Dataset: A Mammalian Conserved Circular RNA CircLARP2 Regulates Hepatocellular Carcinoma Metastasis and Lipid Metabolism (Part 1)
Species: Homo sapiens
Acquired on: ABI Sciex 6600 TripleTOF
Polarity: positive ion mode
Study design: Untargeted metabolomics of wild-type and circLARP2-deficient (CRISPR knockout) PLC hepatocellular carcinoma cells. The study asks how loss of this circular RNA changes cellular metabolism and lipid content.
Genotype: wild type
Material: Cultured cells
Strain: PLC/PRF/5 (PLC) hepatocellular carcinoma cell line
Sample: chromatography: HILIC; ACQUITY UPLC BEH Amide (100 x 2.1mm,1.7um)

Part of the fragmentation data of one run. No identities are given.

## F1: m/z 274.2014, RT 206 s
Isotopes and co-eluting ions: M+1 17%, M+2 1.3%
- TOP [50-100%]: 85.031
- MID [5-20%]: 86.990,256.267

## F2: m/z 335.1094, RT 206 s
- TOP [50-100%]: 84.043,146.058
- HIGH [20-50%]: 70.062,98.061,102.053,104.051,116.066,144.069,172.034,202.034,217.049,217.074,220.045

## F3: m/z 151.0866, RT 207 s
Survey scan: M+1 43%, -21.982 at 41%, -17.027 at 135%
- TOP [50-100%]: 107.043

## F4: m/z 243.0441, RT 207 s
- TOP [50-100%]: 98.987
- HIGH [20-50%]: 70.066,128.016,137.064,140.007,140.018,142.031

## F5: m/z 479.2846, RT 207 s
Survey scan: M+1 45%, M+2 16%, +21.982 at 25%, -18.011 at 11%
- TOP [50-100%]: 249.153
- HIGH [20-50%]: 136.076,203.132,277.151

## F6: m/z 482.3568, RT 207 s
- TOP [50-100%]: 184.073
- HIGH [20-50%]: 482.360
- MID [5-20%]: 89.059,104.110,177.112,283.180,306.766

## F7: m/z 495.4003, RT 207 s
- TOP [50-100%]: 109.105
- HIGH [20-50%]: 177.034,184.067

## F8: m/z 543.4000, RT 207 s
- TOP [50-100%]: 184.069
- HIGH [20-50%]: 184.078

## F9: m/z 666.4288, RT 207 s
- TOP [50-100%]: 184.069,666.424
- HIGH [20-50%]: 481.373,481.389

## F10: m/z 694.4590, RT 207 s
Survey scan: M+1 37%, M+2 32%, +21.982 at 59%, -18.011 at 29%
- TOP [50-100%]: 184.069
- HIGH [20-50%]: 96.921,509.400,694.450

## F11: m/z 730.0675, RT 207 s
- TOP [50-100%]: 554.538

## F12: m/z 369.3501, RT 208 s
- TOP [50-100%]: 287.269,295.970,352.037

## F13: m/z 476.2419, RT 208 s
- TOP [50-100%]: 104.106,133.088,156.130,177.030,179.053

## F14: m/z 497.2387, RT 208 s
- TOP [50-100%]: 104.050,179.036,249.110,249.128
- HIGH [20-50%]: 71.085,137.041,176.107,231.106,362.167

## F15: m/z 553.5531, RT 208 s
- TOP [50-100%]: 177.037,179.044,338.047
- HIGH [20-50%]: 71.036,340.042,444.044,446.066,501.068
- MID [5-20%]: 124.039,181.037,232.045,234.037,283.045,285.039,287.040,340.060,342.040,391.044,391.064,393.050,395.053,444.026,446.033,448.047,450.051,497.078,499.029,503.077

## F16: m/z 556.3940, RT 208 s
- TOP [50-100%]: 104.110,179.036,342.027
- HIGH [20-50%]: 124.039,177.043,181.025,289.022,338.047,340.042,342.056,393.033,446.080,448.030,448.050,450.037,452.021,501.046,501.065

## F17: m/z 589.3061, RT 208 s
- TOP [50-100%]: 589.303
- MID [5-20%]: 137.041,251.240,415.210,502.226

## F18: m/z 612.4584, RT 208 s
- TOP [50-100%]: 104.100,221.076,357.072

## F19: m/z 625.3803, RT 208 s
- TOP [50-100%]: 133.094,339.275
- HIGH [20-50%]: 95.078,97.064,109.096,135.109,203.174,269.229,287.242,325.310,337.280,339.314

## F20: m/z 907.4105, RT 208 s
- TOP [50-100%]: 625.528,630.571

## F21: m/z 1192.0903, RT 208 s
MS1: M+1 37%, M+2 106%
- TOP [50-100%]: 819.085,870.090,872.069
- HIGH [20-50%]: 817.051,817.088,819.033,821.097,874.016,874.062,874.087,925.028
- MID [5-20%]: 709.052,709.094,711.052,713.066,715.056,817.116,819.113,868.081,871.073,873.061,873.077,874.145,925.045,925.114,925.126,927.051,927.089

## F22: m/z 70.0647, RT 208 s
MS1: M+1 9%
- TOP [50-100%]: 70.066

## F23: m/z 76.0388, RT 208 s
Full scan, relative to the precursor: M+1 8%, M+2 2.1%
- TOP [50-100%]: 43.030
- HIGH [20-50%]: 44.033

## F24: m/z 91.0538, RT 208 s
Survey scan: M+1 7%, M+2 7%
- TOP [50-100%]: 65.039,91.056
- HIGH [20-50%]: 41.037,41.041

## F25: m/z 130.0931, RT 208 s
- TOP [50-100%]: 70.063
- HIGH [20-50%]: 77.041
- MID [5-20%]: 43.055,102.051,103.052,128.048
- LOW [0-5%]: 41.038,56.051,68.048,71.051,75.026

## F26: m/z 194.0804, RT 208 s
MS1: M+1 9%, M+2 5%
- TOP [50-100%]: 91.052
- MID [5-20%]: 76.040

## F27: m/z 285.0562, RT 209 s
- TOP [50-100%]: 153.041
- HIGH [20-50%]: 71.032,73.036,110.029,110.039,136.007

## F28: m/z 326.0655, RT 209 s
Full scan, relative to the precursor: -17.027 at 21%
- TOP [50-100%]: 116.058,148.026
- HIGH [20-50%]: 72.084,88.019,116.043,148.036,150.044

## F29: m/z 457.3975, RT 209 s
- TOP [50-100%]: 398.314,398.339
- HIGH [20-50%]: 137.051,380.317

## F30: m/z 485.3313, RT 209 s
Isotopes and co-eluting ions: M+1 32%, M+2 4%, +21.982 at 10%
- TOP [50-100%]: 147.074
- HIGH [20-50%]: 130.049,147.082,201.089,218.105
- MID [5-20%]: 101.074

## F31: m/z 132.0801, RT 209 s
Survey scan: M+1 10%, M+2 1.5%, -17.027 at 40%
- TOP [50-100%]: 117.055
- HIGH [20-50%]: 77.033,86.056,86.095,103.049

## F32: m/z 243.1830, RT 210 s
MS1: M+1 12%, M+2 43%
- TOP [50-100%]: 104.107
- LOW [0-5%]: 60.081

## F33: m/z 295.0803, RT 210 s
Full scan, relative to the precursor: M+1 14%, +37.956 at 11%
- TOP [50-100%]: 137.045
- HIGH [20-50%]: 192.062
- MID [5-20%]: 98.005,136.064,192.042

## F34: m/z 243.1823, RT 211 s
- TOP [50-100%]: 104.106
- LOW [0-5%]: 60.077

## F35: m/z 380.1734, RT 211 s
- TOP [50-100%]: 380.172
- MID [5-20%]: 137.040,137.049,230.107
- LOW [0-5%]: 72.082,120.083,151.059,214.120,230.126,291.073

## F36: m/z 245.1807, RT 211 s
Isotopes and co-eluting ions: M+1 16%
- TOP [50-100%]: 104.107
- LOW [0-5%]: 60.082

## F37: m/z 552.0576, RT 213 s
- TOP [50-100%]: 71.034,88.063,105.087,107.089,177.037,177.052,179.042,232.047,283.059,285.039,336.040,336.061,338.034,338.055,340.052,391.042,391.061,393.059,442.051,444.062,446.042,497.069,499.057
- HIGH [20-50%]: 71.041,116.048,230.039,230.052,284.051

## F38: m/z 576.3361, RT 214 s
- TOP [50-100%]: 332.172,445.244,576.341
- HIGH [20-50%]: 70.065,112.897,314.142,427.224,427.248,445.221
- MID [5-20%]: 71.086,81.065,82.039,94.045,95.083,98.919,110.032,119.034,124.117,137.040,201.117,217.114,235.107,245.117,266.265,296.154,330.190,332.203,340.706

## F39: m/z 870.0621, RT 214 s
- TOP [50-100%]: 550.070,551.046,551.069,576.560
- HIGH [20-50%]: 497.047,549.079,552.040,577.542,577.573,603.058,604.073
- MID [5-20%]: 470.545,497.066,523.567,524.542,524.561,548.059,549.049,550.090,551.020,551.551,552.073,552.545,576.526,576.580,577.600,578.539,580.169

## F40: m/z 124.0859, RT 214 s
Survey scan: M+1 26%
- TOP [50-100%]: 42.031,42.036,83.058

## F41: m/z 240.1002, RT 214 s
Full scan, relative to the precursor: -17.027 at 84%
- TOP [50-100%]: 240.100
- MID [5-20%]: 212.075

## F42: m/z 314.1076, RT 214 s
- TOP [50-100%]: 137.040,168.043,168.058,182.076
- HIGH [20-50%]: 74.023,136.058,137.058,182.055

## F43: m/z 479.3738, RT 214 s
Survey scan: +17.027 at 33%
- TOP [50-100%]: 479.384

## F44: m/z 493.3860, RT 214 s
- TOP [50-100%]: 86.095,136.073,184.065

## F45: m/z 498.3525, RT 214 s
- TOP [50-100%]: 104.107,184.074

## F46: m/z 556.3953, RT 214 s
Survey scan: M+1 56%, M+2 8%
- TOP [50-100%]: 104.107,556.400
- MID [5-20%]: 89.065,107.085,177.103,179.042,181.023,184.067,287.045,322.748,324.736,340.045,342.027,342.040,393.039,448.066,450.040,457.100,501.084,503.093

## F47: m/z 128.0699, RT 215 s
- TOP [50-100%]: 43.018

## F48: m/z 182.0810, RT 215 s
- TOP [50-100%]: 91.054,95.047,119.048

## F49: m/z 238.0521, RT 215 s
- TOP [50-100%]: 59.000,98.005,128.071,192.040
- HIGH [20-50%]: 58.991,84.039,86.986,102.056,104.995,107.043,107.053,110.058,120.083,156.069,174.066,174.084

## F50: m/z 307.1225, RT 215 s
- TOP [50-100%]: 120.065,122.072,164.080

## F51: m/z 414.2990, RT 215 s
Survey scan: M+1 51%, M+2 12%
- TOP [50-100%]: 121.099,135.119,145.102,215.168,321.258,339.270
- HIGH [20-50%]: 76.039,133.101,147.113,151.106,156.062,158.082,161.134,163.143,185.130,187.143,189.163,191.138,197.123,201.156,211.143,212.134,240.161,278.168,339.286
